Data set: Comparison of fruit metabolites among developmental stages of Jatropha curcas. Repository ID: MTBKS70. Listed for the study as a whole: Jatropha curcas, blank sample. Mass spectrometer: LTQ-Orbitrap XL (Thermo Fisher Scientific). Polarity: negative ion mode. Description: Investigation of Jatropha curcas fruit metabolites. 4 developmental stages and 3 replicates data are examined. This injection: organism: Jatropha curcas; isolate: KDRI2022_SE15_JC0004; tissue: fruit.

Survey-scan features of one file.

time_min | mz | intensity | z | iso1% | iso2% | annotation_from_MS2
14.44 | 241.002 | 8.5e5 | - | - | - |
14.56 | 659.181 | 1.2e6 | 1 | 25 | 6 |
14.56 | 613.176 | 1.2e6 | 1 | 27 | 5 |
14.59 | 229.071 | 4.3e6 | 1 | 8 | - |
14.59 | 197.045 | 1.4e6 | 1 | 8 | - |
14.62 | 487.108 | 1.5e6 | 1 | 23 | - |
14.65 | 380.155 | 1.4e6 | 1 | 14 | - |
14.68 | 345.082 | 2.2e6 | 1 | 11 | - |
14.68 | 499.144 | 1.1e6 | 1 | 21 | - |
14.70 | 227.055 | 7.6e5 | 1 | 12 | - |
14.73 | 361.113 | 1.6e6 | 1 | 12 | - |
14.76 | 1011.253 | 1.3e6 | 1 | 55 | 21 |
14.76 | 291.108 | 7.6e5 | 1 | 10 | - |
14.88 | 225.061 | 3.9e6 | - | - | - |
14.88 | 197.045 | 2.0e6 | 1 | 6 | - |
14.94 | 344.098 | 7.7e5 | 1 | 14 | - |
15.09 | 218.103 | 2.4e7 | 1 | 9 | 1 |
15.09 | 437.213 | 1.0e7 | 1 | 18 | 1 |
15.09 | 567.211 | 3.6e6 | 1 | 22 | 3 |
15.09 | 438.071 | 1.9e6 | 1 | 20 | 67 |
15.09 | 254.079 | 1.1e6 | - | - | - |
15.09 | 281.098 | 8.8e5 | 1 | 9 | - |
15.09 | 146.082 | 8.1e5 | - | - | - |
15.09 | 264.108 | 7.5e5 | - | - | - |
15.12 | 309.118 | 9.0e5 | 1 | 9 | - |
15.17 | 279.108 | 9.4e5 | 1 | 10 | - |
15.23 | 331.066 | 3.9e6 | 1 | 11 | - |
15.23 | 195.029 | 3.2e6 | 1 | 9 | - |
15.35 | 727.191 | 4.1e6 | 1 | 27 | 8 |
15.35 | 440.927 | 7.8e5 | 1 | 18 | - |
15.44 | 131.035 | 2.8e6 | 1 | 8 | - |
15.44 | 377.108 | 1.4e6 | 1 | 13 | - |
15.44 | 345.118 | 1.1e6 | 1 | 13 | - |
15.50 | 131.035 | 4.4e6 | 1 | 5 | - |
15.61 | 197.045 | 4.3e6 | 1 | 9 | - |
15.61 | 153.055 | 8.8e5 | 1 | 6 | - |
15.67 | 162.953 | 1.2e6 | - | - | - |
15.70 | 375.092 | 1.3e6 | 1 | 13 | - |
15.82 | 348.101 | 6.6e6 | - | - | - |
15.82 | 207.059 | 1.4e6 | - | - | - |
15.82 | 568.070 | 1.3e6 | - | - | - |
15.88 | 225.061 | 4.0e6 | - | - | - |
15.97 | 179.056 | 1.8e6 | - | - | - |
15.97 | 697.210 | 1.2e6 | - | - | - |
15.97 | 395.155 | 1.1e6 | 1 | 13 | - |
16.00 | 162.953 | 1.2e6 | - | - | - |
16.06 | 570.067 | 7.9e5 | - | - | - |
16.06 | 508.178 | 7.6e5 | 1 | 20 | - |
16.18 | 351.129 | 1.6e6 | 1 | 11 | - |
16.23 | 299.076 | 8.8e6 | 1 | 13 | - |
16.23 | 597.180 | 1.1e6 | 1 | 28 | - |
16.23 | 648.185 | 8.2e5 | 1 | 31 | - |
16.35 | 395.155 | 1.8e7 | 1 | 16 | 1 |
16.35 | 791.317 | 2.4e6 | 1 | 30 | 9 |
16.35 | 744.263 | 1.5e6 | 1 | 30 | 6 |
16.35 | 431.131 | 9.2e5 | 1 | 16 | 24 |
16.38 | 483.076 | 1.3e6 | 1 | 19 | - |
16.38 | 472.157 | 1.2e6 | 1 | 18 | - |
16.38 | 659.181 | 1.1e6 | 1 | 24 | - |
16.43 | 1145.683 | 7.6e5 | - | - | - |
16.52 | 184.061 | 1.0e6 | - | - | - |
16.61 | 206.045 | 8.4e6 | - | - | - |
16.61 | 555.154 | 1.4e6 | 1 | 24 | 3 |
16.61 | 413.098 | 1.3e6 | 1 | 23 | - |
16.61 | 252.051 | 7.8e5 | 1 | 9 | - |
16.67 | 983.061 | 2.5e6 | 1 | 44 | 16 |
16.70 | 353.087 | 8.0e6 | 1 | 15 | - |
16.73 | 220.959 | 4.4e6 | - | - | - |
16.76 | 875.323 | 1.0e6 | - | - | - |
16.84 | 578.152 | 1.4e6 | 2 | 63 | - |
16.84 | 1157.311 | 7.7e5 | 1 | 62 | 28 |
16.93 | 179.056 | 2.0e6 | - | - | - |
16.93 | 207.051 | 1.3e6 | 1 | 8 | - |
16.99 | 868.240 | 1.4e6 | 2 | 86 | - |
16.99 | 625.103 | 1.1e6 | 1 | 30 | - |
17.02 | 243.050 | 2.8e6 | 1 | 9 | - |
17.05 | 651.180 | 1.8e6 | 2 | 58 | - |
17.05 | 489.196 | 1.1e6 | 1 | 22 | - |
17.08 | 1011.253 | 1.7e6 | 1 | 54 | 17 |
17.11 | 198.077 | 4.0e6 | 1 | 10 | - |
17.11 | 597.144 | 1.6e6 | 1 | 27 | 5 |
17.11 | 244.082 | 9.7e5 | - | - | - |
17.14 | 395.155 | 8.2e6 | 1 | 16 | 1 |
17.14 | 203.082 | 1.1e6 | - | - | - |
17.20 | 407.171 | 4.1e6 | 1 | 19 | 3 |
17.20 | 203.082 | 3.4e6 | 1 | 9 | - |
17.20 | 249.087 | 1.4e6 | 1 | 9 | - |
17.25 | 645.129 | 9.4e5 | 1 | 28 | - |
17.28 | 443.191 | 1.3e6 | 1 | 21 | - |
17.28 | 597.181 | 8.0e5 | 1 | 29 | - |
17.31 | 483.076 | 5.0e6 | 1 | 19 | 2 |
17.31 | 643.186 | 3.7e6 | 1 | 27 | 6 |
17.43 | 577.133 | 1.5e7 | 1 | 32 | 5 |
17.43 | 926.242 | 8.3e5 | 1 | 51 | 11 |
17.46 | 987.093 | 9.5e6 | 1 | 38 | 12 |
17.46 | 329.087 | 1.0e6 | 1 | 16 | - |
17.52 | 153.019 | 8.2e5 | 1 | 7 | - |
17.55 | 497.128 | 5.2e6 | 1 | 20 | 2 |
17.55 | 451.123 | 2.7e6 | 1 | 19 | - |
17.55 | 618.560 | 9.3e5 | 2 | 61 | - |
17.55 | 800.232 | 8.3e5 | 1 | 41 | 11 |
17.58 | 425.165 | 1.8e6 | 1 | 16 | - |
17.58 | 723.191 | 1.1e6 | 1 | 40 | - |
17.58 | 675.191 | 1.1e6 | 1 | 34 | 8 |
17.67 | 323.134 | 7.6e6 | 1 | 13 | - |
17.67 | 1133.302 | 1.3e6 | 1 | 42 | 19 |
17.67 | 1145.114 | 1.2e6 | 1 | 50 | 19 |
17.75 | 985.077 | 1.3e6 | 1 | 46 | 13 |
17.75 | 143.035 | 1.1e6 | 1 | 5 | - |
17.78 | 807.087 | 6.2e6 | 1 | 32 | 8 |
17.78 | 417.103 | 8.3e5 | 1 | 15 | - |
17.81 | 465.102 | 1.5e6 | 1 | 23 | - |
17.99 | 293.123 | 7.3e6 | 1 | 12 | 1 |
18.02 | 649.066 | 2.6e6 | 1 | 25 | - |
18.02 | 631.055 | 1.1e6 | 1 | 28 | - |
18.02 | 564.055 | 8.1e5 | 2 | 57 | - |
18.02 | 541.053 | 7.5e5 | 2 | 64 | - |
18.08 | 425.165 | 8.4e5 | 1 | 14 | - |
18.08 | 401.108 | 7.8e5 | 1 | 18 | - |
18.22 | 723.191 | 9.9e6 | 1 | 34 | 8 |
18.22 | 769.196 | 9.9e5 | 1 | 41 | 11 |
18.25 | 581.149 | 1.3e6 | 1 | 25 | 5 |
18.25 | 672.319 | 8.0e5 | 1 | 26 | - |
18.25 | 1125.088 | 7.7e5 | 1 | 45 | 19 |
18.28 | 869.248 | 2.5e6 | 1 | 41 | 11 |
18.28 | 577.134 | 8.9e5 | 1 | 35 | 11 |
18.34 | 325.092 | 2.4e6 | 1 | 14 | - |
18.34 | 463.181 | 2.0e6 | 1 | 19 | - |
18.34 | 371.097 | 1.9e6 | 1 | 15 | - |
18.34 | 436.087 | 9.2e5 | 1 | 18 | - |
18.40 | 865.196 | 4.9e6 | 1 | 42 | 11 |
18.40 | 163.040 | 2.9e6 | - | - | - |
18.45 | 686.201 | 2.1e6 | 1 | 32 | 6 |
18.45 | 1203.295 | 7.8e5 | 1 | 74 | 25 |
18.48 | 337.092 | 5.4e7 | 1 | 17 | 1 |
18.48 | 675.191 | 3.1e7 | 1 | 35 | 6 | C32H35O16-
18.48 | 163.040 | 6.5e6 | 1 | 9 | - |
18.48 | 987.166 | 2.7e6 | 1 | 45 | 15 |
18.48 | 506.142 | 1.3e6 | 2 | 53 | - |
18.48 | 662.129 | 1.2e6 | 2 | 59 | - |
18.48 | 831.179 | 8.0e5 | 2 | 68 | - |
18.51 | 649.066 | 8.1e6 | 1 | 27 | 6 |
18.54 | 631.056 | 1.5e6 | 1 | 27 | 5 |
18.59 | 1153.258 | 1.3e6 | 1 | 72 | 24 |
18.65 | 431.118 | 1.6e6 | 1 | 15 | - |
18.71 | 865.196 | 9.3e5 | 1 | 44 | 15 |
18.74 | 633.071 | 4.9e6 | 1 | 25 | - | C27H21O18-
18.74 | 207.059 | 1.3e6 | - | - | - |
18.74 | 391.124 | 1.1e6 | 1 | 16 | - |
18.74 | 697.210 | 1.0e6 | 1 | 29 | 9 |
18.74 | 568.070 | 9.0e5 | - | - | - |
18.77 | 409.186 | 1.1e6 | 1 | 18 | - |
18.86 | 875.324 | 9.4e5 | 1 | 41 | - |
18.86 | 473.129 | 8.4e5 | 1 | 21 | - |
18.94 | 579.134 | 9.7e6 | 1 | 26 | 4 |
18.97 | 869.212 | 1.8e6 | 1 | 44 | 13 |
19.00 | 335.076 | 1.5e7 | 1 | 17 | 1 |
19.00 | 289.071 | 1.4e7 | 1 | 16 | 1 |
19.00 | 579.149 | 7.8e6 | 1 | 29 | 6 |
19.00 | 1109.093 | 3.4e6 | 1 | 49 | 17 |
19.00 | 638.180 | 2.9e6 | 1 | 30 | 6 |
19.00 | 509.040 | 1.7e6 | 1 | 25 | 60 |
19.00 | 325.048 | 1.2e6 | 1 | 13 | 21 |
19.05 | 325.092 | 2.7e6 | 1 | 14 | - |
19.05 | 720.157 | 1.1e6 | 2 | 73 | - |
19.08 | 657.181 | 1.2e6 | 1 | 31 | 8 |
19.08 | 577.134 | 1.1e6 | 1 | 29 | - |
19.14 | 735.212 | 4.7e6 | 1 | 31 | 8 |
19.14 | 193.050 | 2.9e6 | 1 | 8 | - |
19.17 | 367.103 | 2.5e7 | 1 | 18 | 1 |
19.17 | 481.134 | 6.0e6 | 1 | 22 | 3 |
19.17 | 435.128 | 3.7e6 | 1 | 21 | 2 |
19.17 | 803.238 | 3.5e6 | 1 | 36 | 10 |
19.19 | 427.181 | 1.9e6 | 1 | 15 | - |
19.22 | 965.051 | 6.5e6 | 1 | 43 | 12 |
19.22 | 482.022 | 1.9e6 | 2 | 38 | - |
19.22 | 723.191 | 1.0e6 | 1 | 39 | 8 |
19.25 | 586.176 | 1.0e6 | 1 | 26 | - |
19.28 | 635.087 | 1.5e6 | 1 | 28 | 6 |
19.36 | 987.049 | 1.1e6 | 1 | 49 | 30 |
19.39 | 951.072 | 1.0e8 | 1 | 46 | 15 |
19.39 | 951.574 | 6.0e6 | 1 | 22 | 2 |
19.39 | 1427.112 | 5.8e6 | 2 | 147 | - |
19.45 | 475.032 | 6.9e6 | 2 | 43 | - |
19.45 | 466.027 | 1.2e6 | 2 | 47 | - |
19.53 | 1030.083 | 1.9e6 | 2 | 120 | - |
19.55 | 1109.092 | 3.2e7 | 1 | 53 | 13 |
19.55 | 554.043 | 9.4e6 | 2 | 54 | - |
19.55 | 1109.596 | 2.2e6 | 1 | 27 | - |
19.61 | 433.207 | 2.2e6 | 1 | 14 | - |
19.69 | 355.102 | 2.2e6 | 1 | 20 | - |
19.72 | 1127.103 | 4.5e6 | 1 | 48 | 19 |
19.72 | 563.048 | 1.5e6 | 2 | 50 | - |
19.72 | 427.181 | 1.3e6 | 1 | 13 | - |
19.72 | 385.113 | 1.3e6 | 1 | 13 | - |
19.78 | 635.087 | 1.1e6 | 1 | 31 | 6 |
19.78 | 585.217 | 9.6e5 | 1 | 28 | - |
19.81 | 183.029 | 5.2e6 | - | - | - |
19.89 | 563.139 | 2.3e7 | 1 | 28 | 4 |
19.89 | 532.138 | 1.1e6 | 1 | 23 | - |
19.89 | 184.033 | 9.6e5 | 1 | 9 | - |
19.89 | 1127.285 | 8.8e5 | 1 | 48 | 18 |
19.92 | 641.050 | 2.4e6 | 2 | 58 | - |
19.92 | 1283.108 | 1.1e6 | 1 | 70 | 29 |
19.97 | 603.133 | 3.4e6 | 1 | 28 | 5 |
19.97 | 593.149 | 8.1e5 | 1 | 30 | 8 |
19.97 | 865.196 | 7.7e5 | 1 | 43 | 13 |
20.03 | 335.076 | 1.1e6 | 1 | 15 | - |
20.06 | 289.071 | 9.1e5 | 1 | 12 | - |
20.09 | 475.534 | 1.0e6 | - | - | - |
20.12 | 337.092 | 2.4e6 | 1 | 15 | - |
20.15 | 969.082 | 4.4e6 | 1 | 38 | 12 |
20.18 | 539.212 | 5.7e6 | 1 | 24 | 4 |
20.18 | 351.129 | 2.9e6 | 1 | 11 | - |
20.18 | 585.217 | 1.8e6 | 1 | 22 | 5 |
20.34 | 466.027 | 1.4e6 | 2 | 43 | - |
20.37 | 562.040 | 1.4e7 | 2 | 56 | - |
20.37 | 1125.088 | 1.3e7 | 1 | 43 | 13 |
20.37 | 553.035 | 1.1e7 | 2 | 50 | - |
20.37 | 1107.077 | 4.1e6 | 1 | 48 | 16 |
20.37 | 1125.590 | 1.1e6 | 1 | 33 | 5 |
20.40 | 585.043 | 2.2e6 | 2 | 46 | - |
20.40 | 337.092 | 1.8e6 | 1 | 15 | - |
20.49 | 997.078 | 6.9e6 | 1 | 40 | 13 |
20.49 | 439.181 | 2.3e6 | 1 | 14 | - |
20.49 | 585.217 | 2.0e6 | 1 | 27 | 5 |
20.49 | 539.212 | 2.0e6 | 1 | 24 | - |
20.52 | 447.092 | 3.1e7 | 1 | 22 | 2 |
20.52 | 895.192 | 6.7e6 | 1 | 41 | 12 |
20.58 | 563.048 | 3.5e6 | 2 | 42 | - |
20.58 | 599.197 | 8.3e5 | 1 | 30 | - |
20.61 | 729.144 | 1.3e6 | 1 | 35 | 8 |
20.72 | 577.133 | 1.6e6 | 1 | 32 | - |
20.81 | 451.087 | 8.3e5 | 1 | 19 | - |
20.84 | 489.102 | 1.8e6 | 1 | 22 | - |
20.84 | 1165.083 | 1.2e6 | 1 | 61 | 21 |
20.87 | 483.068 | 1.4e6 | 1 | 21 | 26 |
20.90 | 447.092 | 1.3e7 | 1 | 21 | 2 |
20.90 | 493.097 | 8.1e6 | 1 | 22 | 3 |
20.90 | 895.191 | 2.0e6 | 1 | 43 | - |
20.90 | 796.201 | 1.7e6 | 1 | 37 | 8 |
20.90 | 969.084 | 1.4e6 | 1 | 51 | 14 |
20.90 | 667.061 | 1.0e6 | 1 | 29 | 56 |
20.90 | 484.038 | 8.7e5 | 2 | 40 | - |
20.95 | 371.097 | 1.7e6 | 1 | 15 | - |
20.98 | 439.181 | 2.1e6 | 1 | 22 | - |
20.98 | 381.191 | 1.0e6 | 1 | 16 | - |
21.08 | 483.030 | 7.5e6 | 1 | 15 | 1 |
21.11 | 474.025 | 6.5e6 | 2 | 45 | - |
21.11 | 465.019 | 3.7e6 | 2 | 40 | - |
21.14 | 965.088 | 9.5e5 | 1 | 45 | 22 |
21.17 | 483.531 | 3.4e6 | 2 | 33 | - |
21.17 | 967.569 | 1.6e6 | 1 | 26 | 4 |
21.20 | 787.098 | 2.5e6 | 1 | 35 | 9 |
21.26 | 468.043 | 8.6e5 | 2 | 58 | - |
21.30 | 958.063 | 1.1e6 | 2 | 90 | - |
21.33 | 967.067 | 3.3e7 | 1 | 44 | 12 |
21.33 | 949.056 | 1.4e7 | 1 | 41 | 9 |
21.33 | 931.046 | 2.3e6 | 1 | 45 | 15 |
21.45 | 489.103 | 7.6e6 | 1 | 23 | 2 |
21.45 | 535.108 | 3.1e6 | 1 | 22 | 4 |
21.51 | 539.248 | 1.2e6 | 1 | 29 | - |
21.60 | 869.345 | 8.3e5 | 1 | 35 | - |
21.66 | 385.113 | 7.7e5 | 1 | 18 | - |
21.69 | 839.334 | 5.1e6 | 1 | 43 | 10 |
21.69 | 793.329 | 9.4e5 | 1 | 36 | - |
21.69 | 391.160 | 7.7e5 | 1 | 17 | - |
21.81 | 485.165 | 2.3e6 | 1 | 20 | 2 |
21.84 | 593.149 | 3.2e6 | 1 | 25 | 5 |
21.84 | 903.329 | 1.3e6 | 1 | 48 | 12 |
21.87 | 519.113 | 1.5e6 | 1 | 23 | - |
21.90 | 567.206 | 1.1e7 | 1 | 29 | 4 |
21.90 | 587.139 | 2.8e6 | 1 | 31 | 5 |
21.93 | 873.319 | 2.0e6 | 1 | 42 | - |
21.93 | 730.155 | 7.7e5 | 2 | 72 | - |
21.98 | 469.050 | 2.2e7 | 2 | 46 | - |
21.98 | 939.108 | 1.2e7 | 1 | 39 | 10 |
21.98 | 685.103 | 1.3e6 | 2 | 65 | - |
21.98 | 551.269 | 1.2e6 | 1 | 25 | - |
21.98 | 939.610 | 1.1e6 | 1 | 22 | - |
22.01 | 169.014 | 1.1e6 | 1 | 5 | - |
22.01 | 643.605 | 8.0e5 | 2 | 74 | - |
22.06 | 467.035 | 4.0e6 | 2 | 44 | - |
22.06 | 476.040 | 1.2e6 | 2 | 53 | - |
22.14 | 567.264 | 1.0e6 | 1 | 23 | - |
22.17 | 431.097 | 2.0e7 | 1 | 23 | 2 |
22.17 | 953.087 | 1.4e7 | 1 | 40 | 11 |
22.40 | 160.956 | 2.0e6 | - | - | - |
22.49 | 179.056 | 2.7e6 | - | - | - |
22.49 | 447.092 | 1.3e6 | 1 | 20 | - |
22.52 | 394.107 | 1.6e6 | - | - | - |
22.52 | 531.243 | 7.9e5 | 1 | 25 | - |
22.52 | 335.040 | 7.6e5 | 1 | 18 | - |
22.58 | 431.155 | 2.2e6 | 1 | 17 | - |
22.61 | 570.056 | 4.6e6 | 2 | 49 | - |
22.61 | 1141.119 | 9.1e5 | 1 | 57 | 19 |
22.73 | 441.081 | 2.2e6 | 1 | 19 | 2 |
22.73 | 979.066 | 1.0e6 | 1 | 50 | - |
22.73 | 487.087 | 7.7e5 | 1 | 26 | - |
22.81 | 491.081 | 1.6e6 | 1 | 23 | - |
22.84 | 379.030 | 8.2e5 | 1 | 15 | - |
22.90 | 545.055 | 1.2e6 | 2 | 54 | - |
22.99 | 567.206 | 3.1e6 | 1 | 25 | 6 |
22.99 | 435.128 | 1.1e6 | 1 | 21 | - |
23.08 | 300.998 | 9.9e6 | 1 | 14 | 1 |
23.08 | 603.003 | 4.3e6 | 1 | 26 | 5 |
23.14 | 565.191 | 3.3e6 | 1 | 28 | - |
23.14 | 519.186 | 7.9e5 | 1 | 34 | 5 |
23.19 | 623.160 | 2.6e6 | 1 | 28 | 5 |
23.19 | 577.154 | 1.1e6 | 1 | 26 | - |
23.25 | 567.206 | 1.3e6 | 1 | 27 | - |
23.28 | 393.175 | 8.9e5 | 1 | 15 | - |
23.37 | 435.222 | 2.7e6 | 1 | 18 | - |
23.37 | 983.097 | 1.0e6 | 1 | 47 | 22 |
23.46 | 160.956 | 2.2e6 | - | - | - |
23.57 | 355.102 | 1.2e6 | 1 | 16 | - |
23.60 | 361.186 | 1.2e6 | 1 | 16 | - |
23.78 | 417.212 | 6.2e6 | 1 | 19 | 1 |
23.99 | 921.097 | 1.5e6 | 1 | 43 | 11 |
24.22 | 335.040 | 1.1e6 | 1 | 17 | - |
24.25 | 489.029 | 2.5e6 | 2 | 48 | - |
24.28 | 979.066 | 1.0e7 | 1 | 37 | 11 |
24.34 | 665.243 | 1.5e6 | 1 | 38 | - |
24.49 | 663.227 | 7.7e5 | 1 | 38 | - |
24.52 | 453.055 | 1.1e6 | 2 | 45 | - |
24.52 | 755.107 | 7.9e5 | 1 | 32 | 11 |
24.58 | 225.061 | 5.1e6 | - | - | - |
24.78 | 453.055 | 2.5e6 | 2 | 44 | - |
24.81 | 397.076 | 1.6e6 | 1 | 17 | - |
24.99 | 160.956 | 2.3e6 | - | - | - |
25.13 | 505.227 | 1.6e6 | 1 | 22 | - |
25.25 | 160.956 | 2.4e6 | - | - | - |
25.31 | 161.045 | 1.0e6 | - | - | - |
25.55 | 348.101 | 7.2e6 | - | - | - |
25.69 | 161.045 | 9.6e5 | - | - | - |
25.75 | 345.170 | 2.1e6 | 1 | 18 | - |
25.78 | 225.061 | 5.5e6 | - | - | - |
25.87 | 343.045 | 1.5e6 | 1 | 17 | - |
25.90 | 551.102 | 1.3e7 | 1 | 26 | 3 |
25.90 | 1057.207 | 1.8e6 | 1 | 48 | 20 |
25.90 | 854.206 | 1.1e6 | 1 | 40 | 11 |
26.02 | 162.953 | 1.7e6 | - | - | - |
26.02 | 697.210 | 1.5e6 | - | - | - |
26.02 | 568.070 | 1.4e6 | - | - | - |
26.46 | 162.953 | 1.7e6 | - | - | - |
26.46 | 349.105 | 1.1e6 | - | - | - |
26.81 | 220.959 | 4.7e6 | - | - | - |
26.84 | 207.050 | 1.3e6 | - | - | - |
26.84 | 161.045 | 1.1e6 | - | - | - |
26.90 | 160.956 | 2.6e6 | - | - | - |
26.96 | 225.061 | 5.5e6 | - | - | - |
26.99 | 220.959 | 4.1e6 | - | - | - |
26.99 | 179.056 | 3.4e6 | - | - | - |
26.99 | 570.067 | 9.2e5 | - | - | - |
27.49 | 585.232 | 2.2e6 | 1 | 29 | 7 |
27.52 | 631.237 | 1.7e6 | 1 | 33 | 6 |
27.78 | 225.061 | 5.0e6 | - | - | - |
27.93 | 160.956 | 2.7e6 | - | - | - |
27.99 | 220.958 | 4.4e6 | - | - | - |
28.22 | 207.059 | 1.9e6 | 1 | 11 | - |
28.40 | 657.107 | 1.0e6 | 1 | 29 | 6 |
28.43 | 162.953 | 1.8e6 | - | - | - |
28.58 | 294.981 | 1.2e6 | 1 | 5 | - |
28.61 | 230.985 | 1.6e6 | 1 | 4 | - |
28.84 | 225.061 | 4.5e6 | - | - | - |
29.22 | 207.059 | 1.9e6 | - | - | - |
29.22 | 162.953 | 1.7e6 | - | - | - |
29.25 | 1145.683 | 9.4e5 | - | - | - |
29.40 | 160.956 | 2.7e6 | - | - | - |
30.02 | 327.217 | 1.3e7 | 1 | 18 | 1 |
30.02 | 676.325 | 9.1e5 | 1 | 36 | 9 |
30.19 | 162.953 | 1.8e6 | - | - | - |
30.25 | 218.961 | 6.9e6 | - | - | - |
30.25 | 225.061 | 5.7e6 | 1 | 7 | - |
30.25 | 220.958 | 4.5e6 | 1 | 7 | - |
30.25 | 179.056 | 3.7e6 | - | - | - |
30.25 | 207.050 | 1.2e6 | - | - | - |
30.25 | 440.927 | 9.8e5 | - | - | - |
30.25 | 438.930 | 8.1e5 | - | - | - |
30.54 | 207.059 | 2.0e6 | - | - | - |
30.54 | 659.392 | 8.8e5 | - | - | - |
30.72 | 978.408 | 3.0e6 | 1 | 49 | 13 |
30.72 | 932.402 | 1.0e6 | 1 | 46 | 14 |
31.07 | 162.953 | 1.9e6 | - | - | - |
31.31 | 329.232 | 4.1e6 | 1 | 15 | - |
31.34 | 160.956 | 3.0e6 | - | - | - |
32.05 | 344.978 | 1.2e6 | 1 | 6 | - |
32.05 | 280.982 | 9.3e5 | - | - | - |
32.13 | 160.956 | 3.0e6 | - | - | - |
32.46 | 434.238 | 1.0e6 | 1 | 11 | - |
32.52 | 220.958 | 4.1e6 | - | - | - |
32.52 | 160.956 | 3.0e6 | 1 | 7 | - |
32.55 | 433.234 | 5.2e6 | - | - | - |
32.93 | 225.061 | 4.9e6 | - | - | - |
32.96 | 179.056 | 3.2e6 | - | - | - |
32.99 | 218.961 | 6.4e6 | - | - | - |
33.16 | 162.953 | 2.1e6 | - | - | - |
33.19 | 160.956 | 3.1e6 | - | - | - |
34.37 | 160.956 | 3.4e6 | - | - | - |
34.37 | 207.059 | 2.2e6 | - | - | - |
